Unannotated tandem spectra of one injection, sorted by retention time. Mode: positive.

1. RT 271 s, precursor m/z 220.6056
102.0465 47
103.0486 5
107.0478 4
115.0524 4
118.0398 13
119.0475 25
120.0498 6
130.0397 38
131.0446 8
132.0570 9
135.0420 6
139.0457 72
146.0332 14
147.0411 57
148.0497 36
149.0581 5
153.0438 100
161.0607 4
162.0668 10
175.0581 16
176.0467 6
177.0561 5
191.0329 5
192.0444 7
219.0654 11

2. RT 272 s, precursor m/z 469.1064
146.0589 100
147.0623 12
174.0537 21
192.0644 8

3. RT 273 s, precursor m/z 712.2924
147.0427 7
179.0691 10
207.0640 26
208.0671 3
251.0898 100
252.0931 15
403.1365 6
653.2192 8
654.2217 4
712.2916 23

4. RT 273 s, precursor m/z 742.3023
175.0376 3
177.0533 5
207.0637 22
209.0789 8
251.0897 100
252.0934 16
433.1459 4
683.2277 5
742.3021 16

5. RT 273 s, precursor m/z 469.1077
146.0591 100
147.0620 11
174.0555 18
183.1478 3
192.0642 8

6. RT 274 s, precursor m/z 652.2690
145.0279 4
147.0436 13
177.0530 33
178.0582 5
179.0684 19
195.0631 9
207.0658 6
221.0795 100
222.0825 18
251.0882 4
373.1223 4
593.1986 13
594.2081 7
652.2695 14

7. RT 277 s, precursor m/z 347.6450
102.0455 6
119.0465 9
130.0407 19
131.0468 8
131.0738 5
147.0429 15
154.0514 19
159.0866 9
161.0578 4
162.0672 12
163.0343 4
163.0641 5
168.0482 77
173.0583 7
175.0385 19
176.0421 11
178.0606 8
187.0730 5
190.0609 100
204.0760 13
207.0646 14
219.0645 6
220.0992 12
231.0578 5
232.0700 4
233.0769 7
250.0879 7
251.0898 20

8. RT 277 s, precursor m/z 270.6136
175.0379 6
203.0778 9
204.0910 8
204.1372 7
216.0801 15
216.1387 10
230.0937 88
231.1015 55
232.1100 100
233.1120 20
242.0896 7
243.1024 76
244.1060 21
251.0925 6
256.1083 21

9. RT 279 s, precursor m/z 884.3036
185.0919 6
242.1484 4
421.0627 4
478.0855 4
546.1099 4
643.1628 100
644.1663 31
645.1615 17
646.1618 4
742.2307 6
884.3032 22

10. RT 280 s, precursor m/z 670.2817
151.0381 10
165.0896 4
175.0376 3
193.0837 17
195.0636 100
196.0665 12
207.0641 30
208.0666 3
417.1506 5
611.2056 8
612.2133 3
670.2806 15

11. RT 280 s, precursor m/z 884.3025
147.0630 6
157.0970 4
179.0679 6
185.0909 6
207.0652 8
208.0648 4
221.0799 31
222.0845 15
223.0869 6
242.1461 5
253.1929 7
310.1621 4
311.1694 3
339.2011 3
421.0615 4
478.0866 5
643.1622 100
644.1641 34
645.1627 18
646.1679 5
723.4244 7
742.2319 9
821.2853 12
822.2863 5
880.3606 23
881.3618 15
882.3657 4
884.3064 23

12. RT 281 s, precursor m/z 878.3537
147.0419 7
177.0531 4
179.0688 14
205.0478 5
207.0634 20
221.0790 100
222.0827 12
223.0578 5
599.2062 4
819.2802 26
820.2842 13
821.2844 3
878.3535 59

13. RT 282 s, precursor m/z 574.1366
146.0592 100
147.0620 14
174.0541 40
175.0567 4
188.0729 3
192.0649 14
207.0644 6
221.0832 3
237.0197 9
251.0889 6
276.0855 11

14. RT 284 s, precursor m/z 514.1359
145.1088 9
167.0689 36
168.0727 3
177.0535 3
180.0768 13
197.0256 14
198.0327 5
207.0640 4
209.0799 14
251.0897 30
252.0971 58
253.1006 9
310.1632 7
311.1707 100
312.1741 17
342.1340 3
343.1425 4
369.0257 7
514.1357 16

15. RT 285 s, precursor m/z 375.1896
107.0514 4
132.0545 4
137.0599 5
147.0462 4
161.0588 19
162.0646 11
178.0582 5
188.0444 5
190.0611 13
204.0762 10
205.0804 5
206.0556 12
231.0645 4
250.0772 5
272.0888 24
273.0981 5
316.1158 100
317.1199 21
318.1203 3

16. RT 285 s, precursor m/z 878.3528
147.0434 7
177.0532 4
179.0694 15
205.0480 4
207.0635 23
221.0797 100
222.0829 13
223.0589 4
599.2095 3
819.2787 29
820.2834 15
878.3539 70

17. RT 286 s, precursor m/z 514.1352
107.0483 3
145.1096 8
167.0692 43
168.0730 4
177.0547 3
180.0767 16
197.0254 15
198.0314 7
207.0619 3
209.0791 13
251.0894 30
252.0974 67
253.1004 9
310.1631 6
311.1708 100
312.1739 18
343.1428 3
369.0223 6
514.1353 15

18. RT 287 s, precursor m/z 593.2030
221.0794 19
222.0836 4
251.0905 3
393.1212 5
486.1543 100
487.1577 36
488.1569 6
593.2037 12

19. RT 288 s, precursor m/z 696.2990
162.0667 4
165.0915 4
177.0527 4
193.0842 19
195.0640 4
207.0643 34
208.0668 4
221.0796 100
222.0830 14
417.1504 3
637.2241 12
638.2264 8
696.2954 15

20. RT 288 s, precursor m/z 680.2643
129.1016 7
130.0616 5
146.0590 7
147.0403 11
175.0389 14
177.0547 16
179.0683 12
207.0638 42
221.0790 100
222.0816 13
236.1052 5
251.0883 18
310.1595 5
311.1671 8
353.1002 5
369.1334 6
397.1244 60
398.1300 19
415.1361 79
416.1362 17
621.1924 58
622.0262 49
622.1963 30
623.0320 5
623.2080 16
624.2043 8
678.2783 6
680.2665 27

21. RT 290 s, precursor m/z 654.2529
151.0381 10
175.0381 3
195.0642 14
207.0641 18
401.1214 100
402.1247 25
403.1269 3
522.1862 4
654.2525 13

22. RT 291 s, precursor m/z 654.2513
151.0381 11
175.0370 4
195.0648 15
207.0647 21
251.0909 3
401.1210 100
402.1252 27
403.1263 4
654.2497 11

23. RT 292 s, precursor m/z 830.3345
147.0422 10
179.0696 16
221.0793 100
222.0832 14
325.1051 8
337.1057 19
338.1107 4
355.1162 7
551.1865 9
552.1923 3
771.2603 24
772.2637 12
830.3333 42

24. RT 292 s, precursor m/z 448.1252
88.0389 7
121.0285 12
130.0643 7
136.0604 5
145.1067 8
161.0579 8
167.0688 44
168.0717 7
177.0548 5
180.0763 23
181.0867 6
187.0549 5
197.0262 48
198.0324 22
207.0667 5
209.0788 18
215.0450 13
251.0912 31
252.0972 67
253.1012 15
303.0148 11
310.1630 6
311.1710 100
312.1737 14
342.1339 16
343.1381 7
446.2804 6
448.1262 11

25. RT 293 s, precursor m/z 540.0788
107.0489 6
127.0378 3
146.0588 100
147.0618 10
174.0537 30
175.0593 4
192.0641 14
314.0257 4
373.0992 5

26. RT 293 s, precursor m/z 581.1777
72.0815 6
107.0483 27
142.0320 6
158.0090 7
184.0422 10
219.0988 7
251.0884 6
262.0004 6
278.0835 21
279.0708 10
296.0948 6
310.1619 7
312.0674 9
338.0499 42
339.0530 10
340.1178 9
354.0262 19
368.1511 10
382.0768 14
416.0632 23
417.0675 6
427.1314 8
441.1500 42
442.1518 14
475.1363 41
476.1382 13
477.1323 5
581.1774 100

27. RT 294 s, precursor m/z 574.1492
107.0471 6
120.0805 10
130.0628 6
137.0601 8
146.0578 18
147.0447 14
152.0572 11
167.0676 10
170.0576 24
175.0386 31
177.0556 7
187.1436 7
207.0633 100
208.0693 18
209.0797 13
221.0777 6
231.0067 13
251.0904 31
252.0986 33
253.1018 9
267.1472 5
279.1429 5
309.0966 6
310.1594 8
311.1714 72
312.1730 12
440.1806 5
446.2738 8

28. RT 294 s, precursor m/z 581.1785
105.0332 34
107.0485 21
137.0601 8
146.0604 15
152.0543 9
181.0328 8
184.0422 12
207.0629 9
219.1005 12
227.1730 8
251.0900 11
278.0805 17
279.0671 7
302.1380 15
310.1642 10
317.0633 100
318.0682 16
338.0500 35
354.0256 14
368.1503 8
382.0731 8
391.1527 9
416.0637 15
441.1479 18
442.1583 7
446.2769 7
475.1325 36
581.1772 51

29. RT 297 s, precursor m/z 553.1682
107.0491 5
130.0417 4
137.0580 7
144.0806 8
146.0603 5
147.0436 3
151.0372 3
161.0560 6
162.0666 26
163.0709 5
175.0393 8
205.0497 6
207.0639 15
217.0974 4
251.0909 9
279.1468 4
297.0732 100
298.0762 21
311.0907 4
329.1000 9
330.1026 4

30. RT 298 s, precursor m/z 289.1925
107.0485 4
121.0302 3
153.0168 17
165.0176 6
213.0550 5
258.0527 5
287.0539 100

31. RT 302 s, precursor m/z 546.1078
167.0693 3
209.0798 4
251.0898 13
252.0974 27
253.1006 4
310.1633 10
311.1711 100
312.1742 19

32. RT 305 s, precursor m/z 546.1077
160.0240 4
167.0701 3
209.0795 5
251.0900 14
252.0974 27
253.1001 5
310.1642 9
311.1710 100
312.1737 19

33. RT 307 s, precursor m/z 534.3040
119.0485 4
147.0429 11
175.0379 47
176.0419 6
207.0638 100
208.0680 14
534.3038 3

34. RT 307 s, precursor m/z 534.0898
119.0487 5
124.0383 6
147.0429 12
175.0381 46
176.0412 6
207.0642 100
208.0675 12

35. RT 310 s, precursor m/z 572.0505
107.0489 6
127.0379 4
146.0591 100
147.0625 10
174.0536 35
175.0573 5
192.0647 19
276.0850 3
318.0959 3

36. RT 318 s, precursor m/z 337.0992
146.0591 7
174.0244 25
175.0271 4
176.0143 15
177.0560 5
184.0739 4
202.0186 100
203.0240 42
204.0128 6
220.0714 6
231.0475 4
237.0795 4
253.0550 4
268.0436 7
269.0513 19
270.0590 7
278.1153 33
279.1189 4
295.0521 20
296.0603 41
297.0648 8
337.0998 54

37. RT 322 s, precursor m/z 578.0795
175.0368 4
207.0634 8
209.0787 4
251.0906 6
252.0980 21
253.1015 3
310.1630 6
311.1707 100
312.1728 17
342.1351 4

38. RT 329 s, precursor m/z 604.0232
107.0487 9
109.0273 4
127.0371 4
146.0593 100
147.0631 13
148.0766 4
174.0532 34
175.0565 5
192.0632 20
197.0670 4
207.0633 4
268.1342 3
271.1445 6
272.1431 4
276.0800 4
287.1375 5
318.0985 3
432.1869 4
433.2033 4

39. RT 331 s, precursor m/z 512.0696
107.0469 4
145.1076 5
167.0680 5
180.0762 4
209.0803 6
251.0895 13
252.0987 33
253.1022 6
268.1353 7
310.1650 11
311.1046 4
311.1715 100
312.1754 18
343.1450 6
403.1035 5

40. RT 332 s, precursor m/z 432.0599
81.0336 8
86.0968 5
97.0280 7
99.0402 6
100.0222 14
105.0337 100
106.0358 7
107.0502 6
109.0266 11
120.0799 7
123.0420 6
127.0402 7
131.0834 6
136.0604 58
165.9793 44
190.0327 7
249.0757 37
250.0825 11
430.2804 17

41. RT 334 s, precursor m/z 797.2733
195.0454 3
207.0638 5
220.0716 7
221.0797 100
222.0832 12
279.1449 14
294.0598 9
797.2720 14

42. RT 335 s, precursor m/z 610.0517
251.0906 6
252.0971 16
310.1636 10
311.1711 100
312.1751 19
375.1160 8

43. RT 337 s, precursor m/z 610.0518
251.0893 8
252.0977 20
310.1627 10
311.1710 100
312.1743 21
375.1142 7

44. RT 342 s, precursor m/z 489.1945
107.0487 13
130.0646 58
131.0664 6
132.0787 4
159.0944 3
170.0580 8
236.1062 31
237.1055 5
284.1381 100
285.1403 17
390.1801 6

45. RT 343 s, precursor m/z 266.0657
100.0206 7
103.0534 8
105.0694 100
106.0727 8
115.0532 16
123.0256 6
133.0635 32
134.0084 30
266.0644 3

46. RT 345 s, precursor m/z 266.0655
79.0546 3
100.0207 6
103.0537 7
105.0692 100
106.0725 8
115.0535 19
123.0252 7
133.0643 32
134.0085 23
266.0653 4

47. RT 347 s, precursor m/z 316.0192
115.0540 27
124.0738 12
129.0691 23
131.0475 18
133.0640 100
134.0666 16
141.0694 29
143.0845 15
155.0850 17
156.0871 13
157.0981 10
161.0972 44
167.0833 30
169.0639 13
170.0964 14
171.1008 14
198.0902 45
199.0979 50
209.0840 14
210.0900 15
212.1427 24
227.0921 25
240.1371 83
241.1403 15
250.1214 32
251.1244 11
256.2647 14
268.1339 32

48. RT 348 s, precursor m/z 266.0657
100.0189 5
103.0562 6
105.0696 100
106.0732 13
115.0539 18
116.0583 4
123.0243 10
129.0707 5
133.0647 35
133.1046 4
134.0084 22
135.0458 4
143.0851 5
153.0546 5
168.0765 5
198.0885 5
199.0979 4
212.1466 4
266.0673 4

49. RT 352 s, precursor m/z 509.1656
107.0491 8
130.0644 16
146.0585 7
159.0914 4
188.0696 100
189.0728 12
205.0964 34
206.0989 5
234.0899 4
247.0523 15
294.1117 25
295.1146 6
304.1105 20
305.1139 4
311.1377 6
353.0943 5
410.1518 3

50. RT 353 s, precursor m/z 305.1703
69.0697 4
83.0858 6
102.0361 5
107.0860 4
114.0370 16
116.0494 5
122.0964 8
128.0517 14
142.0676 4
144.0426 4
145.0503 4
146.0581 5
150.1272 11
151.1344 18
152.1380 4
168.1348 4
172.0377 5
175.1132 9
184.1146 97
185.1180 9
186.1117 6
201.1001 5
229.0961 32
230.1000 4
248.1126 100
249.1161 12
250.1070 6
289.1771 5

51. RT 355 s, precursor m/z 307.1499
81.0696 6
107.0476 8
114.0374 11
116.0513 4
119.0490 23
128.0511 7
131.0495 10
135.0821 5
137.0595 4
147.0429 100
148.0444 5
150.1261 5
151.1352 5
164.0469 6
175.0373 33
177.0885 5
178.0294 4
184.0836 4
184.1144 47
189.0548 7
207.0624 23
225.0892 26
229.0909 16
248.1117 33
249.1144 6
251.0892 89
252.0972 8
289.1738 5

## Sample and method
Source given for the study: food metagenome
Instrument: maXis
Preparation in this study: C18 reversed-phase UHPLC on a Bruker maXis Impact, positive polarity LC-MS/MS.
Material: dijon mustard
Method: maXis Impact C18 RP-UHPLC positive mode
Setting: food
Project: GFOP CMI workshop test data
